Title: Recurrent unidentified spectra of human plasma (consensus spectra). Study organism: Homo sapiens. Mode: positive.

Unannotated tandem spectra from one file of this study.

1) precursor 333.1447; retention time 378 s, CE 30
315.134:28
309.900:19
298.107:28
297.124:17
287.138:21
280.097:34
270.112:45
269.128:31
268.097:57
256.097:34
255.112:27
254.117:14
253.002:47
252.102:100
241.072:18
238.086:84
227.118:17
224.107:29
223.062:24
221.913:17
212.107:16
210.091:66
203.903:19
203.053:18
185.042:25
174.969:20
135.003:41
95.085:13

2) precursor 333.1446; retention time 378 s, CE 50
271.013:9
255.113:9
255.040:7
253.002:15
252.102:11
238.086:25
228.102:8
227.118:20
226.086:19
224.107:34
219.905:16
212.107:12
210.921:8
210.091:100
208.112:8
200.107:10
199.123:10
196.112:13
193.919:7
192.910:11
184.112:8
182.096:28
174.969:7
102.970:7
84.960:19
84.044:8
70.065:8
56.965:35

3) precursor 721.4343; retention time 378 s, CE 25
721.435:16
477.310:5
476.308:44
459.282:2
416.239:3
386.248:10
385.244:100
367.233:7
337.197:16
306.202:2
246.133:11
232.165:6
215.139:4
214.155:2
154.086:11

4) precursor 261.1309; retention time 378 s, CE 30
261.131:100
243.047:2
237.908:4
220.906:1
219.898:2
192.911:1
175.908:3
171.113:1
157.897:1
154.086:6
153.102:1
149.133:1
145.101:1
135.117:1
133.101:1
131.085:1
129.902:1
121.101:1
120.081:2
107.085:1
105.070:1
95.086:1
93.070:1
86.096:1
84.960:3
81.070:1
72.044:1
57.070:1

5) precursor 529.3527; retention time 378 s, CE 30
529.353:10
520.849:13
520.346:26
498.826:7
443.808:18
435.796:17
435.294:44
434.803:9
413.773:10
385.244:14
384.260:5
367.234:5
350.743:10
350.241:38
342.202:14
333.249:16
315.239:7
232.165:21
215.139:54
214.155:14
197.128:13
173.100:6
172.097:100
171.113:98
155.089:8
154.086:84
102.091:56
58.065:6

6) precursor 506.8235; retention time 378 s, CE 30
506.824:44
497.820:7
433.265:9
416.239:9
415.254:10
412.767:9
391.246:6
385.244:15
367.234:8
354.728:7
354.226:13
342.202:36
324.191:5
306.203:23
290.695:6
288.192:7
263.160:6
250.253:6
245.150:10
232.165:10
216.142:7
215.139:81
214.155:7
197.128:20
172.097:68
171.113:23
155.090:6
154.086:100

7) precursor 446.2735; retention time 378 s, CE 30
437.269:4
384.260:2
374.238:4
373.737:14
367.233:8
364.732:6
360.730:4
352.718:4
352.215:11
343.210:4
342.202:8
336.213:3
315.197:6
288.191:4
269.173:4
263.160:17
245.150:4
215.139:22
214.155:4
197.129:13
196.145:3
189.124:3
184.121:3
173.100:9
172.097:100
171.113:13
155.090:3
154.086:57

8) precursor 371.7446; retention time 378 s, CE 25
371.745:6
367.234:7
366.250:4
363.733:4
362.739:16
354.227:4
341.217:11
308.212:5
300.703:4
300.201:26
299.699:100
291.197:3
290.694:13
278.189:12
269.173:33
232.165:5
215.139:15
214.155:8
206.143:4
197.128:8
188.139:7
184.120:13
173.100:4
172.097:57
171.113:59
155.089:5
154.086:65
128.070:7

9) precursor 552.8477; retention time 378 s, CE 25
552.847:100
543.842:6
512.308:8
506.295:3
502.323:5
484.313:11
476.308:14
459.290:3
458.789:7
434.269:4
433.265:20
395.258:5
386.248:7
385.244:47
379.255:5
367.234:3
343.206:8
342.202:62
306.202:17
288.192:6
232.166:5
216.142:4
215.139:42
197.128:6
189.123:3
172.097:18
171.113:12
154.086:24

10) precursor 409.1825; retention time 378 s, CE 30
393.140:12
309.120:13
291.109:10
267.109:21
259.093:11
249.098:9
246.980:27
241.082:38
228.969:12
201.123:10
195.088:9
185.056:16
181.072:25
156.077:43
152.082:10
149.012:10
148.061:44
147.077:15
130.050:37
129.102:12
110.072:100
102.055:25
101.071:25
88.040:40
86.097:47
85.029:28
84.045:87
72.081:22

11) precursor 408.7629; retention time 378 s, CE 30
384.261:11
367.234:12
366.250:6
344.739:6
342.202:4
336.728:10
336.226:40
335.734:4
327.713:6
314.705:10
288.192:5
269.173:38
251.173:100
243.162:4
215.139:5
197.128:8
196.144:4
189.123:11
184.121:19
173.100:5
172.097:84
171.113:70
166.120:6
155.090:5
154.086:83
153.102:5
135.113:25
118.086:14

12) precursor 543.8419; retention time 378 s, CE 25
543.843:100
535.842:2
535.339:4
534.838:10
477.310:3
476.307:14
458.298:3
449.292:3
416.259:3
415.255:21
386.248:6
385.244:41
367.234:4
343.206:2
342.202:10
288.191:3
274.092:3
263.160:2
232.165:5
215.139:10
214.155:3
197.128:4
186.076:2
172.097:21
171.113:13
167.033:2
154.086:18

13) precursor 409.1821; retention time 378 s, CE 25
404.193:11
393.140:15
380.193:10
309.119:15
267.109:26
259.092:24
246.980:27
241.082:73
228.969:12
203.066:11
201.123:15
185.056:24
181.072:25
156.077:48
152.082:12
148.061:99
147.077:18
130.050:43
129.102:11
127.039:12
110.071:74
102.055:37
101.071:34
88.039:43
86.097:40
85.029:49
84.045:100
72.081:16

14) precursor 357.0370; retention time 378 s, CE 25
353.008:3
334.997:14
333.858:8
330.038:7
329.935:4
329.042:16
315.886:5
313.010:3
311.031:8
306.813:3
299.003:6
298.000:100
295.000:9
292.976:4
290.925:3
288.015:11
287.971:6
273.051:3
271.008:4
270.005:63
256.997:4
255.041:3
254.889:6
254.010:21
236.878:3
182.081:21
181.072:3
84.960:3

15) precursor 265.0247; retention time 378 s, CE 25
265.024:6
256.044:3
255.040:100
254.888:3
241.974:3
241.918:4
241.876:5
241.026:4
237.908:7
237.029:6
226.893:9
224.000:6
219.018:3
218.912:2
208.883:4
182.902:3
169.932:8
135.002:4
134.059:6
120.980:6
102.969:9
95.085:2
84.959:30
58.064:4

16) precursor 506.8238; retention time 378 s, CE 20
506.824:100
497.818:1
385.245:3
342.202:5
306.203:2
215.139:9
172.097:7
171.113:2
154.086:3

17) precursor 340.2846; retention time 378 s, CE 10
340.284:100
316.985:1

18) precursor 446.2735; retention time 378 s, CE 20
446.273:100
438.271:3
437.770:16
437.268:46
428.263:5
415.747:5
407.155:2
382.250:4
374.238:8
373.736:28
373.244:4
364.731:6
360.729:8
352.717:4
352.215:15
343.209:3
342.202:8
315.197:5
288.193:2
263.160:10
215.139:15
197.128:2
189.123:4
182.081:6
173.100:4
172.097:55
171.113:7
154.086:9

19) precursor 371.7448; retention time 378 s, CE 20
371.745:54
364.234:4
363.733:15
363.231:43
362.740:38
354.225:5
341.720:4
341.218:15
308.715:3
308.212:10
300.703:4
300.201:32
299.700:100
290.694:6
278.189:8
269.173:17
232.166:3
215.139:6
188.139:5
184.120:5
173.100:2
172.097:34
171.113:33
154.086:19
133.086:2
128.071:7
111.044:2
89.060:2

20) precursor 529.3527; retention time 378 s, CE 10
529.677:5
529.352:100
529.307:1
529.007:2
528.841:3
528.806:1
528.800:2
528.346:2

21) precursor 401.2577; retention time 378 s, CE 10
401.258:100
394.921:1
392.755:2
392.252:4
329.223:1
328.721:3

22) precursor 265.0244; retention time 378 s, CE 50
255.040:26
237.029:2
184.039:2
172.039:18
154.029:35
139.018:2
134.996:4
134.012:3
120.981:6
118.017:4
116.986:7
116.002:25
102.970:12
100.007:3
98.975:6
97.991:40
91.054:2
84.960:45
81.070:2
74.975:6
69.070:2
67.054:3
58.065:3
56.965:100
55.934:3
55.054:3

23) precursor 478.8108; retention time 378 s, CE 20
478.811:100
470.800:2
470.301:4
469.806:5
448.284:1
393.266:1
385.246:2
384.753:4
342.202:1
232.166:1
215.139:2
204.087:1
172.097:6
171.113:1
154.086:2

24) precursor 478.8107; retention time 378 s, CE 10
478.811:100
478.314:1
478.300:2
477.973:1
477.802:1

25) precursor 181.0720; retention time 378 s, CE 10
181.072:100
180.102:1

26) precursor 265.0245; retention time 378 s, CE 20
265.024:42
256.044:4
255.040:100
237.029:8
223.013:2
219.018:4
205.002:4
177.007:9
162.991:8
158.996:10
144.981:5
135.003:3
120.981:4
102.970:7
84.960:22
58.065:2

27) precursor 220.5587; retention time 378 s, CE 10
218.056:3
209.051:100
200.045:22
181.072:3

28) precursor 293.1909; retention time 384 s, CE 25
293.191:9
206.146:4
203.111:3
202.107:36
193.138:100
145.049:3
123.117:27
102.091:32
81.070:4
62.060:6

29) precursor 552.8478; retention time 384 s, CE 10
553.298:1
552.848:100
552.508:1

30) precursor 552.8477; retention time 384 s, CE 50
367.234:3
342.202:4
324.192:3
288.192:3
270.181:3
245.150:3
215.139:11
214.155:4
198.132:2
197.128:25
196.145:10
172.097:12
171.113:7
155.089:6
154.086:100
153.102:3
118.086:5
110.096:5

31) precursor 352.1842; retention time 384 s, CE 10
352.320:4
352.212:1
352.184:100
351.724:2

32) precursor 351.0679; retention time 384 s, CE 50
230.048:7
214.053:18
186.059:9
180.066:33
177.999:22
168.048:15
152.071:17
145.019:23
140.053:14
131.994:61
129.055:32
128.071:17
122.027:28
120.995:11
120.011:16
111.044:100
110.072:7
110.060:16
105.978:12
101.060:21
100.076:21
86.024:24
83.049:22
76.022:25
74.024:15
74.006:42
73.029:8
55.055:16

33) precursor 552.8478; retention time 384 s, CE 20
552.848:100
543.842:1
506.294:1
484.313:1
476.308:1
445.782:1
433.266:5
385.245:2
343.206:1
342.202:11
307.206:1
306.202:6
215.139:12
172.097:1
154.086:1

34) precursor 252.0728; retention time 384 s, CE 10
252.073:100
234.062:1
230.011:1
229.995:1
229.001:1
228.913:1
212.000:1
210.951:1
206.067:1
188.023:1
187.986:1
186.021:1

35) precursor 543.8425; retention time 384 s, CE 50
367.233:3
288.192:3
270.181:4
245.149:3
227.139:2
215.139:7
214.155:4
198.132:3
197.128:30
196.145:11
172.097:17
171.113:10
155.089:7
154.086:100
153.102:5
126.091:3
118.086:5
110.096:6

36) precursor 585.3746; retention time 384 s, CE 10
585.374:100

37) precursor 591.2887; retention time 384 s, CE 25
591.288:100
574.262:5
477.264:10
476.261:74
419.203:12
402.177:4
312.166:2
304.177:5
287.150:4
173.092:5

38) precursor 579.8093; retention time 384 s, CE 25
579.809:100
576.262:1
571.802:1
571.302:3
570.804:5
544.792:1
544.291:1
535.285:1
506.775:1
479.267:1
478.765:5
478.264:11
469.258:1
448.167:2
429.756:1
420.751:1
411.745:1
399.235:1
341.109:1
319.125:3
230.077:1
204.098:1
157.109:1
147.077:1
129.102:1
127.050:1
90.055:1
84.081:1

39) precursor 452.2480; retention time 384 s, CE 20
452.248:100
254.011:1
172.097:2
154.086:1

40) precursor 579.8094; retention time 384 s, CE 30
579.809:100
576.262:4
571.802:4
571.302:10
570.804:14
555.361:6
544.291:6
506.775:4
478.765:15
478.264:33
470.274:5
448.167:6
420.751:8
412.247:3
411.745:8
399.235:6
341.109:6
319.125:13
230.077:7
204.098:6
157.109:3
147.077:13
129.102:15
127.050:6
102.055:4
90.055:6
84.081:17
60.056:4

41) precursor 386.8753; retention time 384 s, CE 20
355.161:2
341.109:5
327.166:4
309.156:6
284.088:2
270.193:8
147.077:44
141.102:3
129.102:17
129.066:3
115.050:2
102.055:10
101.071:4
91.059:3
90.055:100
86.097:28
85.084:2
84.081:46
84.045:2
70.029:4

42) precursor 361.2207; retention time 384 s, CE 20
361.221:100
353.218:3
352.717:20
352.215:56
343.210:4
337.198:2
322.191:2
321.689:11
315.699:6
315.197:24
306.190:5
288.683:5
288.192:11
267.163:13
263.160:21
258.157:4
252.167:11
251.173:2
246.134:8
243.162:4
230.144:4
221.139:9
215.139:12
197.128:6
173.100:7
172.097:95
171.113:3
154.086:22

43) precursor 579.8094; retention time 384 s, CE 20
579.809:100
571.302:1
570.804:1
478.765:1
478.264:3
319.125:1

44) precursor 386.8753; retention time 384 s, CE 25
371.241:3
341.109:5
327.166:5
309.156:9
295.104:3
284.088:3
270.193:8
240.134:3
227.066:2
198.124:3
173.056:3
157.109:2
147.077:40
145.061:3
141.102:7
129.102:24
129.066:4
115.050:3
102.055:15
101.071:6
91.059:3
90.055:100
88.039:3
86.097:29
85.084:3
84.081:66
84.045:5
70.029:6

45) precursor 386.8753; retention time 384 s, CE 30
371.241:5
341.109:4
327.166:4
309.156:8
295.104:4
292.129:3
270.193:8
242.198:3
240.134:4
198.124:3
173.056:4
157.109:4
147.077:35
145.061:5
141.102:9
129.102:32
129.066:4
115.050:3
102.055:17
101.071:7
90.055:100
88.039:3
86.097:32
85.084:4
84.081:84
84.045:10
70.065:4
70.029:9

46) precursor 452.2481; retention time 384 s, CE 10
452.248:100
412.033:1

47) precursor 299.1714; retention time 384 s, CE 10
299.173:10
294.965:6
290.166:3
283.175:8
280.994:2
276.954:14
276.896:6
276.874:3
276.169:7
275.924:3
258.944:3
258.006:4
225.098:3
203.139:2
161.018:6
91.058:3
90.054:100
86.096:8

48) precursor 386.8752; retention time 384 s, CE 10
386.875:15
381.205:4
380.872:5
380.695:3
356.229:4
345.177:6
319.125:3
292.683:2
292.182:7
270.192:4
204.098:3
200.121:3
148.080:2
147.077:45
129.102:13
91.059:3
90.055:100
86.097:28
84.081:3

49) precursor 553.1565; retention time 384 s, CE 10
553.156:100
552.505:1

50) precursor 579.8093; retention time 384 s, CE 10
579.809:100

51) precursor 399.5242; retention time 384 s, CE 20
393.854:4
382.208:4
381.224:9
376.180:8
376.143:4
375.845:13
375.202:5
372.243:4
371.240:30
364.151:6
358.132:3
357.072:16
354.130:13
354.017:7
353.127:100
336.120:7
336.006:8
335.116:62
318.845:14
300.835:7
270.193:13
204.098:14
147.076:4
129.102:9
115.050:8
90.055:10
86.096:9
60.056:6
